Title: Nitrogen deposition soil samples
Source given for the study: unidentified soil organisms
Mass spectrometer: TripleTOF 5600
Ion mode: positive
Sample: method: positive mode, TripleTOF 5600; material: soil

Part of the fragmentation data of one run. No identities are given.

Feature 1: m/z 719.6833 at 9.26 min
355.300 [3]
356.302 [4]
381.385 [3]
384.327 [22]
385.331 [30]
401.353 [14]
402.357 [29]
666.600 [100]
684.613 [24]
702.622 [42]

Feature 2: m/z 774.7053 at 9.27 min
74.098 [28]
384.341 [6]
401.348 [13]
665.598 [76]
683.621 [11]
701.618 [65]
703.602 [10]
739.508 [13]
756.540 [13]
774.707 [100]

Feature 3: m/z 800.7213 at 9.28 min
100.113 [6]
384.326 [25]
401.352 [34]
645.637 [4]
665.599 [100]
683.602 [19]
701.589 [13]
701.616 [51]
765.493 [5]
800.723 [22]

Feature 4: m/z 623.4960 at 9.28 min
141.090 [31]
158.122 [20]
275.272 [22]
280.260 [24]
308.290 [28]
310.313 [51]
311.314 [30]
322.309 [28]
411.357 [100]
605.418 [28]

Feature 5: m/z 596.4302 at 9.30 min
277.276 [3]
284.296 [100]
285.298 [32]
286.302 [28]
287.303 [8]
310.312 [11]
311.312 [15]
312.320 [15]
313.319 [5]
596.422 [2]

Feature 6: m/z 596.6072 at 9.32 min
277.281 [5]
284.294 [40]
285.298 [50]
286.302 [100]
287.304 [30]
295.293 [8]
310.311 [12]
311.314 [44]
312.319 [49]
313.320 [25]

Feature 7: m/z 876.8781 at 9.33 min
275.277 [11]
284.296 [100]
293.279 [6]
293.291 [3]
310.308 [58]
567.584 [18]
593.600 [59]

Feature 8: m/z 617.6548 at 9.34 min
133.102 [13]
307.283 [22]
310.318 [14]
332.280 [9]
332.294 [40]
333.303 [95]
334.299 [100]
581.484 [18]
599.475 [50]
599.529 [12]

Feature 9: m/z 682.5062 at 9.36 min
100.114 [5]
310.312 [5]
364.359 [5]
365.363 [5]
381.386 [14]
382.390 [27]
646.634 [100]
664.643 [28]

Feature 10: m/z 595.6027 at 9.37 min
276.278 [3]
284.295 [24]
285.299 [100]
286.302 [49]
293.284 [2]
294.287 [4]
295.292 [3]
310.311 [11]
311.315 [30]
312.318 [19]

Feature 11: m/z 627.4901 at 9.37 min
109.105 [9]
121.104 [7]
163.072 [6]
242.199 [9]
277.276 [7]
310.308 [18]
412.366 [18]
429.368 [6]
609.510 [20]
627.495 [100]

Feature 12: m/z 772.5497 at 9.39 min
332.297 [13]
427.360 [11]
481.298 [14]
623.442 [22]
655.453 [100]
705.459 [10]
705.505 [15]
737.475 [12]
737.537 [17]
772.540 [17]

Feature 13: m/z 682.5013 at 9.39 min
100.113 [5]
245.188 [2]
310.312 [4]
364.359 [6]
365.362 [7]
381.386 [7]
382.388 [28]
646.634 [100]
664.647 [28]
665.529 [4]

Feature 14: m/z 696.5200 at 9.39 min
100.114 [17]
310.311 [64]
364.358 [25]
365.368 [21]
381.385 [81]
382.395 [79]
413.265 [22]
413.340 [17]
646.639 [100]
660.622 [16]

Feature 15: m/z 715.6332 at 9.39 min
369.333 [5]
384.332 [24]
398.346 [14]
401.350 [14]
406.328 [4]
414.364 [5]
415.367 [22]
679.607 [100]
697.611 [10]
715.639 [27]

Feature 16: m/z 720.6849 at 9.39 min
384.323 [9]
385.324 [18]
386.329 [15]
401.357 [5]
402.354 [18]
403.355 [16]
411.379 [12]
667.598 [100]
685.601 [28]
703.616 [49]

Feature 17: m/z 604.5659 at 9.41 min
83.086 [3]
87.045 [3]
177.128 [13]
207.099 [10]
263.166 [15]
275.269 [8]
293.284 [19]
310.310 [100]
475.230 [4]
587.455 [3]

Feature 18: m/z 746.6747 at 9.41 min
319.298 [5]
384.329 [42]
401.355 [26]
419.381 [7]
665.592 [100]
683.600 [14]
683.630 [12]
693.613 [7]
701.614 [44]
728.591 [6]

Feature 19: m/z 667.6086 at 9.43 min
310.316 [24]
311.314 [25]
332.286 [14]
340.334 [13]
358.312 [100]
386.338 [23]
632.485 [27]
649.654 [28]
650.540 [21]
651.503 [16]

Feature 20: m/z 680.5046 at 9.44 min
129.055 [16]
259.182 [17]
310.304 [33]
371.308 [39]
381.383 [29]
644.609 [100]
645.599 [27]
645.635 [53]
662.621 [44]
680.503 [43]

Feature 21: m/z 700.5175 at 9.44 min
149.024 [45]
167.036 [13]
279.161 [18]
355.293 [11]
384.330 [45]
391.286 [54]
401.349 [41]
664.587 [34]
665.604 [100]
682.599 [21]

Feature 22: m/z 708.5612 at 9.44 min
86.099 [19]
227.181 [10]
245.187 [35]
384.328 [11]
419.360 [12]
427.362 [11]
447.362 [37]
578.458 [28]
691.530 [100]
691.576 [15]

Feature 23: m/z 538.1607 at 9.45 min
147.062 [14]
207.028 [18]
207.039 [16]
223.060 [40]
281.051 [100]
283.047 [20]
326.962 [8]
400.989 [9]
417.045 [9]
521.120 [12]

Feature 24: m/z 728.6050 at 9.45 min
401.350 [44]
419.351 [68]
599.506 [60]
647.632 [51]
647.657 [42]
674.564 [29]
675.525 [50]
693.559 [74]
710.606 [100]
728.601 [75]

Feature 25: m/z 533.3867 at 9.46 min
81.071 [8]
145.029 [23]
149.052 [4]
177.055 [100]
197.137 [3]
498.372 [18]
515.475 [9]

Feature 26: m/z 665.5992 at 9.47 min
86.098 [14]
245.188 [16]
355.296 [13]
381.378 [16]
383.404 [28]
384.328 [59]
401.352 [36]
552.443 [21]
647.646 [100]
665.603 [91]

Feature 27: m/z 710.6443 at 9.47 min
310.311 [7]
365.325 [6]
381.383 [4]
401.338 [100]
665.502 [7]
674.647 [14]
674.673 [14]
692.566 [9]
692.688 [8]
708.637 [5]

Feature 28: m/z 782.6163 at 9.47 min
361.178 [8]
361.194 [17]
401.336 [9]
417.254 [28]
455.416 [12]
473.313 [100]
729.531 [7]
747.511 [11]
765.518 [14]
782.605 [8]

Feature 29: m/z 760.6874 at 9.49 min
384.331 [26]
401.355 [27]
665.596 [100]
683.590 [17]
701.595 [31]
701.622 [24]
743.559 [7]
743.643 [6]
751.629 [59]
760.680 [16]

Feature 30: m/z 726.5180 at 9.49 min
381.383 [65]
382.390 [45]
645.628 [100]
645.674 [22]
646.627 [21]
646.642 [51]
659.453 [26]
663.652 [19]
681.648 [69]
708.618 [28]

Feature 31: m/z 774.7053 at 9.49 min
355.296 [11]
383.336 [10]
384.323 [46]
401.346 [21]
412.361 [59]
429.378 [20]
665.614 [10]
693.636 [100]
711.655 [23]
729.650 [41]

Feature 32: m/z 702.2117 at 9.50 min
341.016 [7]
355.073 [11]
371.103 [8]
384.326 [14]
385.331 [30]
401.354 [11]
402.356 [23]
429.089 [6]
666.599 [100]
684.610 [19]

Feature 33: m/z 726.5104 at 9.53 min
364.354 [14]
381.386 [26]
641.446 [30]
645.631 [100]
659.449 [37]
663.634 [28]
681.626 [11]
681.650 [49]
681.679 [20]
726.510 [40]

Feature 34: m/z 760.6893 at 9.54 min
131.086 [2]
355.298 [3]
367.305 [4]
384.326 [40]
401.350 [31]
412.359 [3]
665.599 [100]
683.601 [26]
701.617 [50]
760.684 [8]

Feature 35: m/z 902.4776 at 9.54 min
184.141 [11]
384.331 [20]
460.328 [53]
540.255 [100]
607.398 [25]
665.603 [14]
687.297 [22]
687.326 [13]
870.461 [69]
902.490 [22]

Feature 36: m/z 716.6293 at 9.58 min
382.313 [17]
384.325 [24]
399.338 [15]
401.355 [16]
663.550 [8]
663.581 [36]
680.631 [8]
681.587 [100]
681.626 [17]
699.604 [72]

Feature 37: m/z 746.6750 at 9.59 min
355.297 [5]
367.296 [4]
384.326 [56]
401.352 [39]
665.596 [100]
683.598 [17]
693.625 [15]
701.617 [42]
711.636 [3]
729.647 [5]

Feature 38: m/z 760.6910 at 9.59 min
355.301 [5]
384.325 [34]
401.352 [28]
665.592 [100]
683.607 [21]
701.615 [46]
707.471 [2]
760.687 [8]

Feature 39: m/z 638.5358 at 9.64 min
95.085 [15]
293.209 [24]
311.259 [37]
446.357 [12]
603.469 [100]
620.596 [24]
620.627 [28]
621.454 [43]
621.498 [14]
621.563 [33]

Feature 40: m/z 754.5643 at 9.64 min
295.225 [22]
425.334 [48]
645.622 [79]
645.647 [52]
663.639 [100]
709.573 [34]
719.568 [31]
737.527 [49]
737.634 [63]
754.556 [71]

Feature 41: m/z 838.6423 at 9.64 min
339.294 [26]
507.360 [21]
577.530 [22]
578.558 [100]
645.631 [53]
803.576 [33]
821.529 [26]
821.577 [26]
838.633 [33]
838.649 [30]

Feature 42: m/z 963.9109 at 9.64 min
381.378 [4]
645.605 [7]
645.636 [35]
645.662 [5]
663.606 [3]
663.639 [7]
945.658 [6]
945.879 [8]
945.926 [8]
963.910 [100]

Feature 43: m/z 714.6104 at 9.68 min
423.265 [14]
521.405 [32]
566.481 [22]
660.578 [30]
661.492 [18]
678.608 [89]
678.622 [30]
679.524 [36]
696.540 [24]
696.621 [100]

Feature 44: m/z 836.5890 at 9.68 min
521.400 [28]
523.340 [14]
665.596 [64]
683.608 [26]
701.612 [28]
783.569 [25]
801.506 [47]
801.541 [100]
801.571 [45]
819.581 [13]

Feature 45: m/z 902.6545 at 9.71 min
125.097 [26]
143.107 [23]
267.198 [34]
299.224 [46]
441.320 [30]
743.566 [27]
867.675 [23]
884.657 [29]
885.630 [68]
902.667 [100]

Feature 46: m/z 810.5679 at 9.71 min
521.349 [43]
613.488 [70]
757.526 [77]
775.580 [100]
775.605 [52]
792.533 [35]
792.571 [44]
792.651 [44]
793.570 [53]
793.621 [70]

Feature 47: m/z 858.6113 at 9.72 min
158.157 [39]
517.429 [23]
678.570 [30]
805.543 [24]
805.601 [28]
823.606 [100]
823.667 [19]
840.604 [41]
841.635 [24]
858.598 [19]

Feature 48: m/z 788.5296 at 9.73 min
307.226 [51]
657.467 [25]
693.646 [18]
717.556 [19]
721.516 [28]
735.459 [51]
735.531 [30]
753.561 [55]
753.601 [15]
788.536 [100]

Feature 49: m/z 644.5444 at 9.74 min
105.071 [65]
313.278 [67]
339.292 [27]
590.534 [55]
591.498 [97]
608.547 [43]
608.585 [32]
609.494 [90]
626.582 [45]
627.420 [100]

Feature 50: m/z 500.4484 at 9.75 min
81.070 [14]
93.070 [11]
95.084 [85]
121.101 [17]
149.133 [29]
423.359 [65]
429.446 [65]
447.455 [100]
465.427 [17]
465.452 [68]

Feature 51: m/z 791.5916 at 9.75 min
133.104 [2]
423.349 [27]
702.628 [33]
723.609 [40]
732.593 [40]
773.575 [23]
791.587 [100]

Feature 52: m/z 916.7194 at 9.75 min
561.420 [30]
737.604 [35]
755.649 [47]
813.622 [36]
827.674 [37]
831.702 [37]
863.723 [100]
881.635 [76]
881.701 [63]
916.721 [90]

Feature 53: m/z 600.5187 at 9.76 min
292.260 [40]
411.347 [35]
546.485 [75]
546.519 [34]
547.434 [61]
564.485 [100]
564.529 [52]
564.552 [41]
582.516 [49]
582.548 [59]

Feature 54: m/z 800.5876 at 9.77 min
338.337 [25]
427.355 [47]
443.313 [33]
445.370 [49]
461.323 [100]
463.373 [31]
665.597 [55]
715.532 [37]
733.548 [21]
800.599 [79]

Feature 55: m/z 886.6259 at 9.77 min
491.387 [12]
531.406 [9]
797.555 [32]
800.555 [11]
815.562 [48]
833.560 [67]
833.602 [40]
833.629 [11]
851.637 [22]
886.613 [100]

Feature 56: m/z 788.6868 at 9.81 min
360.325 [100]
429.370 [8]
451.355 [14]
740.599 [2]

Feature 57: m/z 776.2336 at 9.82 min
266.999 [23]
281.051 [50]
297.084 [15]
341.016 [45]
355.070 [100]
371.103 [83]
429.089 [42]
445.118 [35]
503.108 [21]
776.237 [17]

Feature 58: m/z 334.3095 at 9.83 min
135.116 [5]
334.310 [100]

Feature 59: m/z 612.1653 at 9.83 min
207.033 [26]
223.065 [31]
266.997 [24]
281.052 [92]
297.084 [34]
355.071 [100]
357.069 [40]
559.471 [16]
594.539 [31]
612.172 [38]

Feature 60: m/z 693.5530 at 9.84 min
86.097 [29]
227.175 [8]
245.187 [58]
312.327 [35]
358.270 [10]
421.379 [23]
449.374 [46]
467.382 [12]
580.463 [33]
693.544 [100]
